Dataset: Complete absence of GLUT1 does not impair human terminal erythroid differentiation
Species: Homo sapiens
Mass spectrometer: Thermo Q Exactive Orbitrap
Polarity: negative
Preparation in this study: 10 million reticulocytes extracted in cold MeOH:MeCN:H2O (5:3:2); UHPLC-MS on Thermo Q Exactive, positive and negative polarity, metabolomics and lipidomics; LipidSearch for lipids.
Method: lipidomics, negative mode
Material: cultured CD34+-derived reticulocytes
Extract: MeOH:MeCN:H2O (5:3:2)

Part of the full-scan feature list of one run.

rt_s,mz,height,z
199,173.045,7.3e4,-
199,215.092,7.2e4,-
199,625.399,7.1e4,-
199,381.337,5.9e4,-
199,417.192,5.9e4,-
199,208.949,5.8e4,-
199,537.489,5.8e4,-
199,795.573,5.6e4,-
199,339.290,5.3e4,-
199,271.119,5.2e4,-
199,243.160,5.1e4,-
200,948.593,1.5e5,-
200,726.504,1.1e5,-
200,312.005,9.1e4,-
200,461.349,8.8e4,-
200,223.145,4.9e4,-
201,409.405,1.7e5,-
201,548.425,1.7e5,-
201,853.576,1.7e5,-
201,303.233,1.6e5,-
201,166.039,1.6e5,-
201,743.140,9.3e4,-
201,299.259,7.8e4,-
201,619.484,6.7e4,-
201,875.147,5.2e4,-
202,185.081,5.9e4,-
204,995.552,1.6e5,-
204,916.564,1.4e5,-
204,965.196,8.8e4,-
204,481.426,6.4e4,-
204,285.207,5.1e4,-
204,229.108,4.2e4,-
205,591.572,1.9e5,1
205,167.037,9.6e4,-
206,1025.164,6.3e4,1
206,824.497,4.7e4,-
206,904.643,1.9e5,-
206,881.604,1.5e5,-
206,594.375,1.5e5,1
206,273.134,7.9e4,-
